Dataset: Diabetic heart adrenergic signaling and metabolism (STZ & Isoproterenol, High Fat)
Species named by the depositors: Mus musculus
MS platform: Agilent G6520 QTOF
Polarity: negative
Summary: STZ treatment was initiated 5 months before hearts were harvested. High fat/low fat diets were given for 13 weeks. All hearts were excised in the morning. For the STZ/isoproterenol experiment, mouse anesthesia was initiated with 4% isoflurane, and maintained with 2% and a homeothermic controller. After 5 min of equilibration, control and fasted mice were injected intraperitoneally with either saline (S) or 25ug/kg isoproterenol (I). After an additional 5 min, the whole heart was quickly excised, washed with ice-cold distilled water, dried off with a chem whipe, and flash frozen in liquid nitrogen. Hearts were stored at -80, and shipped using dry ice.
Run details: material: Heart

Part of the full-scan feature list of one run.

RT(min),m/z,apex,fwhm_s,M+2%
24.61,188.939,7.1e2,67,-
24.61,197.902,6.0e2,13,-
24.62,290.907,8.8e2,7,-
24.67,828.992,7.5e2,41,-
24.69,461.269,8.5e2,21,-
24.69,441.873,6.8e2,54,-
24.69,1015.995,5.7e2,118,-
24.69,517.847,5.6e2,11,-
24.72,365.890,8.6e2,61,-
24.72,372.974,6.6e2,24,-
24.72,514.947,6.2e2,33,-
24.74,380.901,8.5e2,13,-
24.76,842.969,5.8e2,15,-
24.77,233.042,1.1e3,6,-
24.79,332.915,7.3e2,13,-
24.79,442.875,6.5e2,11,-
24.79,191.022,6.5e2,15,-
24.81,176.925,1.1e3,7,-
24.82,291.094,5.8e2,8,-
24.84,138.940,1.1e3,38,-
24.84,461.274,7.2e2,10,-
24.86,174.061,8.8e2,19,-
24.86,247.048,8.1e2,18,-
24.86,215.913,7.3e2,25,-
24.87,380.904,1.1e3,49,-
24.87,316.883,1.0e3,31,-
24.87,197.958,6.9e2,48,-
24.89,439.880,8.7e2,7,-
24.91,439.876,9.0e2,115,-
24.91,959.975,7.4e2,76,-
24.92,407.280,1.0e3,48,-
24.92,473.845,6.3e2,32,-
24.94,276.933,1.0e3,38,-
24.94,290.905,9.0e2,11,-
24.94,254.961,7.8e2,27,-
24.94,365.890,7.5e2,27,-
24.94,177.039,6.1e2,12,-
24.96,358.881,9.4e2,175,-
24.97,456.831,1.1e3,31,-
24.99,1122.019,9.5e2,64,-
24.99,476.839,6.6e2,12,-
25.01,475.846,5.8e2,7,-
25.02,1017.960,5.8e2,10,-
25.04,275.104,6.8e2,12,-
25.07,216.917,7.9e2,42,-
25.09,461.273,7.9e2,34,-
25.09,290.899,6.3e2,10,-
25.12,603.967,7.5e2,22,-
25.12,247.052,6.8e2,9,-
25.14,414.874,5.6e2,17,-
25.16,332.912,7.7e2,8,-
25.16,828.990,6.8e2,43,-
25.16,188.940,6.0e2,25,-
25.16,215.914,5.7e2,18,-
25.17,191.019,7.6e2,6,-
25.17,254.960,6.3e2,5,-
25.19,233.046,1.2e3,10,-
25.19,255.232,1.0e3,18,-
25.19,235.922,6.3e2,33,-
25.21,379.914,6.2e2,49,-
25.22,197.961,6.6e2,7,-
25.22,517.853,5.9e2,29,-
25.24,174.059,9.0e2,40,-
25.24,176.978,6.7e2,8,-
25.26,276.931,9.3e2,17,-
25.29,711.941,7.8e2,51,-
25.30,191.021,6.2e2,25,-
25.32,1010.008,7.4e2,61,-
25.34,146.028,6.0e2,24,-
25.34,280.903,5.9e2,56,-
25.35,380.908,9.7e2,9,-
25.35,273.887,7.6e2,11,-
25.35,476.840,6.0e2,18,-
25.37,578.816,8.5e2,198,-
25.37,449.289,6.5e2,23,-
25.39,233.043,1.1e3,14,-
25.39,430.837,5.8e2,17,-
25.40,273.884,1.0e3,85,-
25.42,255.234,1.1e3,18,-
25.42,276.935,9.2e2,11,-
25.44,535.809,6.8e2,84,-
25.45,473.845,6.3e2,14,-
25.47,173.075,6.9e2,91,-
25.47,365.889,6.5e2,19,-
25.47,120.038,6.4e2,30,-
25.47,195.034,5.9e2,14,-
25.47,503.283,5.7e2,6,-
25.49,209.933,7.2e2,8,-
25.49,275.222,5.8e2,14,-
25.52,283.266,9.1e2,12,-
25.54,134.893,6.0e2,8,-
25.54,291.092,5.9e2,15,-
25.55,146.029,6.5e2,8,-
25.59,188.942,5.9e2,7,-
25.60,514.947,6.3e2,37,-
25.62,441.875,6.8e2,50,-
25.65,176.046,1.2e3,60,-
25.65,283.260,7.4e2,6,-
25.65,297.824,6.0e2,46,-
25.67,138.940,1.1e3,62,-
